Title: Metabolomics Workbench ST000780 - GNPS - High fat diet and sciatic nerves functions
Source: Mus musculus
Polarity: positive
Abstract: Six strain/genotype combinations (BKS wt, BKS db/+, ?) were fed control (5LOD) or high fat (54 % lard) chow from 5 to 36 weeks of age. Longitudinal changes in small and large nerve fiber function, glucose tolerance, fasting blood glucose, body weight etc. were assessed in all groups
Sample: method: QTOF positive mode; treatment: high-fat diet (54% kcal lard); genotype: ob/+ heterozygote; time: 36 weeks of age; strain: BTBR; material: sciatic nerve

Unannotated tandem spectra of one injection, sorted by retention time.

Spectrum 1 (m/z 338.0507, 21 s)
mz,intensity
177.0434,100
179.0414,97
71.0386,18
285.0475,17
88.0641,16
232.0448,6
196.0669,4
73.0357,4

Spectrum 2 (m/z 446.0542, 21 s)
mz,intensity
179.0392,100
177.0429,76
285.0471,57
338.0514,52
287.0431,43
340.0483,43
232.0438,19
181.0359,18
446.0517,15
283.0465,14
88.0638,10
336.0522,9
391.0457,7
342.0361,7

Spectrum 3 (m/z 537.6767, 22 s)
mz,intensity
537.6722,100
532.0038,42
133.0853,33
199.1248,15
89.0616,13
221.1437,12
177.1093,10
415.2615,8
226.1837,4
87.0458,3
155.0971,2

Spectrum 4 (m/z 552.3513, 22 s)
mz,intensity
552.3535,100
338.0478,69
546.6738,43
285.0461,40
446.0522,35
391.0515,34
340.0515,33
179.0404,31
133.0862,24
177.0427,21
442.0497,18
177.1128,18
444.0640,17
336.0548,15

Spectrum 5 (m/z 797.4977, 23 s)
mz,intensity
797.4919,100
426.7173,23
585.7258,16
422.6507,14
528.5373,14
788.9813,13
528.6691,12
475.6521,12
583.5453,9
424.6592,8
530.7390,8
420.6620,7
638.6860,7
583.6833,7

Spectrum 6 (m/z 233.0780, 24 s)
mz,intensity
233.0780,100
114.8925,6
150.9747,5
69.0450,3
150.9511,2

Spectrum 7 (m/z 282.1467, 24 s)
mz,intensity
282.1465,100
200.0682,29
207.9936,10
208.0138,5
184.1034,4
140.9923,4
112.8951,3
165.9731,3
183.9607,2
180.9734,2
125.0183,1

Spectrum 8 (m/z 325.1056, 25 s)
mz,intensity
325.1061,100
226.9814,12
166.9518,6
136.9379,4
308.2234,4
243.0068,3
168.9657,3
114.8867,2
114.8945,2
249.0051,2
160.9014,2
242.9762,2
112.8948,2
227.0016,1

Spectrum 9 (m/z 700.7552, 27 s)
mz,intensity
602.7771,100
308.8494,78
504.8013,69
700.7521,35
332.8951,35
234.9163,27
406.8258,25
210.8737,11
112.8955,11
136.9397,8
430.8748,5
316.9126,5
414.9016,4

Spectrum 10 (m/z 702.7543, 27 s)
mz,intensity
604.7784,100
506.7997,64
310.8490,48
234.9174,25
332.8928,23
408.8244,22
308.8486,20
702.7484,20
504.8010,18
136.9398,14
334.8867,13
212.8697,12
602.7867,11
176.8751,10

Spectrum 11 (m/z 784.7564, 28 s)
mz,intensity
784.7612,100
392.9056,86
686.7824,65
490.8323,60
310.8493,57
604.7766,55
588.8582,53
588.7928,53
308.8508,42
294.8707,37
724.7177,36
506.7999,36
626.7537,36
686.8278,35

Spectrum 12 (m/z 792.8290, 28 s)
mz,intensity
792.8333,100
332.8900,50
596.8730,50
612.8379,48
234.9171,48
514.8699,36
498.8979,35
316.9210,34
732.7781,33
634.8022,31
414.8880,30
318.9207,29
732.9087,28
634.9387,27

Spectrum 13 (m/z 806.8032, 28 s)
mz,intensity
610.8459,100
332.8960,76
806.8058,69
512.8777,67
234.9165,56
528.8495,49
626.8267,47
316.9225,43
414.8993,40
708.8287,22
430.8727,13
136.9403,13
218.9398,9
708.8581,7

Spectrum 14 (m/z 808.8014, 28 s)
mz,intensity
332.8931,100
612.8518,96
748.7601,70
808.8134,67
334.8922,62
628.8335,61
514.8710,58
552.8109,55
710.8339,48
610.8453,48
650.7958,45
234.9182,42
356.8610,39
316.9173,38

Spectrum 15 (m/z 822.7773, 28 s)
mz,intensity
626.8238,100
528.8460,62
332.8923,59
822.7686,46
234.9173,33
430.8694,24
136.9390,10
762.7496,10
724.7932,7
370.8460,7
176.8807,6
740.7011,5
702.7420,5
626.8974,4

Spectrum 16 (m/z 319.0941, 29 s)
mz,intensity
319.0962,100
138.9384,46
136.9404,33
220.9407,19
236.9149,14
218.9442,10
274.9100,9
94.9316,9
234.9214,6
220.9014,5
122.9240,3
160.9017,3
198.9492,3
176.8739,2

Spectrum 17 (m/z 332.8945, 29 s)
mz,intensity
136.9407,100
234.9172,73
332.8955,15

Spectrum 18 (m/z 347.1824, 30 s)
mz,intensity
347.1832,100
120.9670,95
287.0783,74
166.9498,4
138.9387,4

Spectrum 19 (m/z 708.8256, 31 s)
mz,intensity
427.1299,100
426.1356,90
649.1240,74
610.8494,72
340.9346,54
550.8337,51
425.1372,45
370.8478,42
611.0831,36
483.0204,32
176.8697,29
136.9408,25
646.8947,18
401.0218,15

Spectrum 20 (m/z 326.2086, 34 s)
mz,intensity
326.2092,100
309.2328,15
209.1703,12
181.1780,9
88.0767,8
266.1488,5
291.1632,4
226.1788,4
266.1713,3
231.1498,3
181.0077,2
59.0528,2
117.0909,2
245.1628,2

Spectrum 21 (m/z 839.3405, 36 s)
mz,intensity
453.1672,100
425.1354,27
839.3403,11

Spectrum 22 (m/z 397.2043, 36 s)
mz,intensity
397.1994,100
119.0864,89
149.0282,8
150.0254,7
149.0207,6
166.0750,5
276.9762,5
59.0631,4
199.1090,4
176.8768,4

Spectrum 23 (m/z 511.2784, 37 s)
mz,intensity
453.1774,100
97.0764,91
390.9702,33
437.1944,24
493.3029,16
453.1493,11
195.0322,11

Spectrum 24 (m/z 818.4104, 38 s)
mz,intensity
415.2098,100
432.2379,58
818.4113,25
387.1803,24
119.0855,13
404.2065,13
281.1404,5

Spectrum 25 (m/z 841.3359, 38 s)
mz,intensity
455.1661,100
454.1657,55
453.1662,53
427.1347,34
841.3314,16
426.1405,14
425.1323,13

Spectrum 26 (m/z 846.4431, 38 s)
mz,intensity
415.2100,100
432.2365,43
846.4373,17
119.0861,12
281.1382,7

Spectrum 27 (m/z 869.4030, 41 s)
mz,intensity
455.1685,100
454.1703,62
453.1668,41

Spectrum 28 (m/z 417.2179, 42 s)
mz,intensity
417.2177,100
119.0857,78
120.0891,53
121.0925,16
135.0808,8
136.0851,5

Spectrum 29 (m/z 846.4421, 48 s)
mz,intensity
415.2114,100
432.2381,31
846.4387,11
119.0863,10
281.1389,5

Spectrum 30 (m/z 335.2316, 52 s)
mz,intensity
59.0630,100
335.2285,63

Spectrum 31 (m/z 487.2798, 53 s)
mz,intensity
487.2799,100
59.0633,21
195.0362,3
427.0113,3
89.0750,3
73.0768,1
232.9806,1

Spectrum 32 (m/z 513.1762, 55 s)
mz,intensity
513.1798,100
453.1615,57
319.0921,9
379.1053,7
233.0478,7
245.0308,5
185.0133,4
215.0341,4
229.0539,4
471.1675,3
217.0487,3
289.0717,3
275.0550,3
247.0558,2

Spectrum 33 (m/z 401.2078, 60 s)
mz,intensity
59.0620,100
88.0789,6
296.9610,5

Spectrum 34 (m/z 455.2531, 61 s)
mz,intensity
455.2540,100
59.0627,48
283.2828,5

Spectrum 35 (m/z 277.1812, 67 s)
mz,intensity
277.1810,100
158.0123,85
98.9768,69
217.0167,63
157.0188,48
217.0477,48
221.1182,31
157.0500,25
179.1031,20
235.1660,16
159.1154,14
161.0922,13
173.1338,10
203.1049,10

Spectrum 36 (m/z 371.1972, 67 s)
mz,intensity
59.0626,100
371.1971,37
268.2627,27
353.2714,10
195.0395,9
116.9673,4
129.0559,4

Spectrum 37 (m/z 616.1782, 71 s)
mz,intensity
616.1754,100
557.1572,14
581.3126,7
599.4255,5
339.2879,5
599.3365,3
557.1780,2
498.1380,1
422.2430,1

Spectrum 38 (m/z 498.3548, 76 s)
mz,intensity
399.2520,100
498.3518,45
478.3215,32
299.1602,19
372.9644,15
100.1116,15
199.0720,13
434.2681,12
449.2776,10
327.2061,9
434.2514,8
448.2630,6
83.0855,5

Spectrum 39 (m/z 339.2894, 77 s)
mz,intensity
339.2867,100
158.9940,50
219.0176,47
98.9747,37
219.0525,20
256.9516,12
256.9691,12
114.9606,9
322.1929,8
321.2436,8
177.0074,8
69.0721,8
265.2513,7
321.2904,5

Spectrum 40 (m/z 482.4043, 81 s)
mz,intensity
482.4005,100
184.0731,74
424.3352,26
283.1708,26
283.1848,25
465.3741,22
177.1149,20
133.0841,16
89.0612,14
104.1085,12
341.2628,8
480.8083,7
464.3005,7
464.3218,7

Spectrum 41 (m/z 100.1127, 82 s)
mz,intensity
55.0571,100
83.0873,72
100.1139,60

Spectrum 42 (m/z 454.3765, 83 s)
mz,intensity
454.3746,100
283.1737,50
133.0851,20
149.0207,18
437.3621,18
419.2588,17
437.3408,17
339.2886,15
177.1087,13
89.0580,11
283.1902,9
436.2997,4
220.1744,3
335.0543,2

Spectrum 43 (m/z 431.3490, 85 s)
mz,intensity
431.3501,100
59.0628,73
195.0362,14
237.0849,11
371.2678,3
116.9684,3

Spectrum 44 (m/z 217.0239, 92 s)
mz,intensity
217.0202,100
98.9762,16
158.0152,11
157.0126,2
157.0237,1

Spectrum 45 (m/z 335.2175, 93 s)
mz,intensity
335.2205,100
256.9642,12
59.0602,1

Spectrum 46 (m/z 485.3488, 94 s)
mz,intensity
425.1574,100
485.3424,49
195.0334,22
425.1859,19
425.0060,12
364.9462,12
359.2019,11
133.0827,9
89.0581,8
425.2330,4

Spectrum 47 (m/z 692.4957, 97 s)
mz,intensity
692.4955,100
577.5207,13
675.4635,12
305.2509,5
261.2214,3
133.0866,2
632.2443,2
632.3183,2
498.3412,1
690.2660,1
89.0605,1
632.1758,1
177.1107,1
535.3062,1

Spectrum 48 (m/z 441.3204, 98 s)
mz,intensity
315.1814,100
59.0624,64
382.1683,40
321.2074,37
364.2048,29
121.0651,25
88.0752,24
383.3049,15
165.0923,13
380.9632,10

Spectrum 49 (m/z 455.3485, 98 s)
mz,intensity
314.2791,100
455.3486,26
313.2755,15
59.0620,12
195.0338,7
438.3473,6
261.1093,6
437.3018,4

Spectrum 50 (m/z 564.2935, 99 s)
mz,intensity
547.2693,100
564.2950,29
435.1675,22
119.0850,20
477.2271,15
547.2218,12
460.1211,11
459.1997,11
133.0618,9
506.2515,8
279.1196,8
443.1843,8
235.1487,7
413.1889,6

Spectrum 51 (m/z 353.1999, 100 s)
mz,intensity
293.1802,100
232.9852,13
353.1988,11
293.0031,11
311.1880,8
294.1817,5
148.8872,4

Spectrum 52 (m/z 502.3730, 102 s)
mz,intensity
502.3698,100
485.3456,50
359.2051,19
459.2428,12
443.2784,11
339.2888,9
291.2329,8
133.0873,7
361.2670,6
165.0916,5
247.2142,4
121.0653,4
399.2469,4
313.2717,3

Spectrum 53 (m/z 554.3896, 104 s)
mz,intensity
496.3403,100
184.0737,13
554.3912,11
478.3264,5

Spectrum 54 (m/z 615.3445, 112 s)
mz,intensity
615.3456,100
416.2600,27
415.2562,24
59.0623,8
133.0862,8
598.4634,7
177.1124,7
89.0603,4
613.5332,3
134.0869,2
327.2011,2
372.2287,2
178.1158,2
371.2250,2

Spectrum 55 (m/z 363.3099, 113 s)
mz,intensity
363.3068,100
303.2198,49
195.1195,47
304.2251,25
251.0509,23
177.1133,15
328.2675,13
151.1014,8
89.0599,8
59.0672,7
133.0857,7
119.0958,7
247.1600,5
195.0410,3

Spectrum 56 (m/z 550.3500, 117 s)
mz,intensity
550.3502,100
184.0734,53
533.2578,37
399.1815,24
207.0663,7
341.1384,5
119.0862,4
124.9979,4
149.0242,4
475.2097,4
283.0991,3
175.1117,3

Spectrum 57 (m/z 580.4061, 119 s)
mz,intensity
522.3566,100
518.2542,33
457.1988,26
300.2893,22
184.0745,20
282.2858,10
504.3405,9
475.2103,7
481.3134,7
195.0397,7
339.2817,6
537.2518,6
439.2825,6
520.2639,5

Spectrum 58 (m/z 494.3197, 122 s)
mz,intensity
195.0357,100
494.3154,15
116.9682,11
282.2796,7
300.2890,4

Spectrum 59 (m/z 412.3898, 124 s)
mz,intensity
59.0624,100
412.3885,86
100.1119,26
293.0022,24
232.9825,11
292.0311,5
352.0515,5
352.0360,4

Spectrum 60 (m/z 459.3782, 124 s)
mz,intensity
459.3797,100
59.0621,60
266.2843,8
399.2636,8
195.0288,4
182.2059,3

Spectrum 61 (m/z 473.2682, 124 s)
mz,intensity
473.2681,100
195.0353,44
279.0983,32
353.2459,9
116.9675,8
59.0628,6
279.1595,5
252.2674,5
237.0808,5
369.2173,3
146.9863,3
59.0734,3
279.3317,3

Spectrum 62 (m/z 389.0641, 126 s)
mz,intensity
195.0364,100
116.9688,28
371.0549,19
389.0664,6
134.9790,4

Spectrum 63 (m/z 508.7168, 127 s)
mz,intensity
367.2881,100
104.1070,7
491.2934,7
184.0753,6

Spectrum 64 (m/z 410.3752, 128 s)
mz,intensity
410.3728,100
59.0627,49
149.0238,17
393.2286,5
279.1593,3

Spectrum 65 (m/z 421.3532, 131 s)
mz,intensity
239.1495,100
386.3246,87
256.9993,54
314.0040,38
338.9693,33
59.0625,30
133.0846,28
363.2291,27
361.2145,27
256.9641,26
320.1979,25
89.0602,24
195.0300,22
104.9930,7

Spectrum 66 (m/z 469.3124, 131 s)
mz,intensity
469.3097,100
328.2923,31
451.3025,20
297.2957,14
284.1860,5
283.1740,5
426.2765,4
133.0835,4
443.3283,2

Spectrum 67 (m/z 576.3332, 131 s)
mz,intensity
576.3315,100
531.2706,70
119.0858,29
397.2016,11
263.1281,9
133.0645,6
411.1811,6
307.1180,3

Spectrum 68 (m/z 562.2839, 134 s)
mz,intensity
502.2595,100
441.2072,81
562.2803,18
459.2192,10

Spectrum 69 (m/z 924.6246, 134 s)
mz,intensity
394.3515,100
377.3256,60
195.1231,31
802.4596,5

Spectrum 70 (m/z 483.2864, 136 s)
mz,intensity
483.2875,100
441.2076,59
283.1755,56
292.3013,48
284.1792,45
459.2198,42
466.3864,37
310.3075,21
192.9560,20
464.3261,20
89.0594,14
464.2987,13
428.2336,12
177.1138,12

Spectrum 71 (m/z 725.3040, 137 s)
mz,intensity
195.0361,100
725.3008,68
116.9676,10

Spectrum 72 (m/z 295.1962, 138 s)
mz,intensity
295.1953,100
195.0357,16
116.9690,9
196.0417,7
237.0832,5
117.9739,3
204.1076,2
139.0444,2
152.9917,2
161.0986,1
225.1145,1
134.9767,1
260.1237,1
56.9683,1

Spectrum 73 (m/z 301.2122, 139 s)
mz,intensity
301.2125,100
283.2812,17
180.9801,16
241.0389,3
253.2707,3
189.0003,2
255.1138,2
284.2514,2
284.2914,1
284.1296,1
284.1493,1
284.1819,1
241.0708,1
241.0034,1

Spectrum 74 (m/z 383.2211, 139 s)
mz,intensity
119.0863,100
323.1742,26
301.2153,24
339.0031,15
147.0800,11
147.1139,11
195.0423,9
353.1884,9
301.1990,9
159.0218,9
83.0495,8
267.1188,8
159.0170,8
211.0518,8

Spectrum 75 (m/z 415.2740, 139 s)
mz,intensity
295.1947,100
355.2148,19
313.2032,12

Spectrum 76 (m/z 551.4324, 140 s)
mz,intensity
534.2894,100
295.1942,76
551.4376,58
119.0860,35
464.3157,16
120.0895,15
491.2315,14
313.2031,14
400.2091,11
133.0621,10
309.1361,9
135.0790,7
238.1620,7
414.1968,6

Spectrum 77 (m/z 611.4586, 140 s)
mz,intensity
295.1947,100
551.4350,73
355.2155,12
313.2071,10
491.2318,8
551.2585,7
490.2345,6
483.2859,6
313.2224,6
569.4399,5
524.3865,5
281.1794,5

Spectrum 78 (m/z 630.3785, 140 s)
mz,intensity
630.3787,100
531.2754,21
100.1131,8
119.0852,6
397.2018,4
263.1292,3
417.2559,3
416.2585,2
411.1768,2
307.1180,2
133.0647,1

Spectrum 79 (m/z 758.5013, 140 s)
mz,intensity
502.2594,100
758.4923,66
441.2060,49
459.2280,13
503.0829,12
637.2292,5
184.0756,5
281.0495,5
428.2310,4

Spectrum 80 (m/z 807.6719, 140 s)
mz,intensity
491.2247,100
807.6663,74
747.4655,70
551.4405,62
747.3572,50
295.1958,50
489.2190,48
508.2752,37
490.2195,36
490.2404,36
649.4014,31
747.4318,17
295.1770,16
551.4228,14

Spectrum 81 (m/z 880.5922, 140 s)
mz,intensity
531.2715,100
548.3012,38
350.3311,16
397.2034,11
119.0869,8
411.1877,6
333.3065,6
235.1483,5

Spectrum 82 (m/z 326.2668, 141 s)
mz,intensity
308.2584,100
309.2240,45
291.2344,29
264.2665,22
195.0357,21
88.0772,16
309.2399,14
308.2945,13
181.0170,11
296.1999,8
100.1107,8
100.0722,8
59.0630,8
117.0944,7

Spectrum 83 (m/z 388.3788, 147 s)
mz,intensity
328.2292,100
100.1120,25
371.2299,22
371.3223,21
388.3758,19
129.0537,15
327.2251,13
347.1723,5
259.1846,5
371.2803,5
101.0588,4
83.0842,4

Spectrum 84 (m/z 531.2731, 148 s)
mz,intensity
531.2740,100
119.0859,53
397.2025,10
133.0654,10
411.1783,7
263.1277,6
472.3099,5
235.1496,5
411.0500,3
135.0794,3
307.1182,2

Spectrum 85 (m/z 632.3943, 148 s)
mz,intensity
632.3925,100
533.2933,20
328.2310,19
327.2259,19
100.1114,11
119.0848,11
547.3637,10
488.2824,10
533.3419,8
350.3113,6
237.1624,5
533.2704,4
413.2070,3
532.2791,3

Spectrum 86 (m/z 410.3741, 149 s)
mz,intensity
149.0223,100
393.2241,36
410.3710,33
59.0618,22
261.1436,10
167.0331,8
279.1610,8
336.1872,8
328.2337,7
115.0774,6
322.3115,5
71.0869,4

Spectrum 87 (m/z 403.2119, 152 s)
mz,intensity
403.2116,100
321.2161,11
343.1971,11
339.2272,3
217.0155,2
57.0730,1

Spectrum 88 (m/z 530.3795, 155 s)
mz,intensity
530.3826,100
471.3029,62
336.2309,14
427.2803,8
161.0229,6
410.0981,6
104.1056,4
336.1977,4
410.0824,3
335.1078,3
279.9489,3

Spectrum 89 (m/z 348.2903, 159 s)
mz,intensity
313.2735,100
348.2902,51
331.2864,34
239.2364,23
257.2505,6
113.0597,6
57.0726,5

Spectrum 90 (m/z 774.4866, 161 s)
mz,intensity
774.4944,100
675.3841,11
659.2979,6
563.2622,4
756.5167,4
714.4711,3
714.3334,3
100.1152,2
637.2959,2
757.5860,2
659.6052,2
581.2278,2
339.2872,2
640.4584,1

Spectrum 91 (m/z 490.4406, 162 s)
mz,intensity
430.2568,100
296.1988,67
295.1944,24
100.1124,15
314.2102,11
429.2502,10
352.2287,6
310.2142,6
370.2262,5
370.2430,5
296.2843,5
369.2316,4
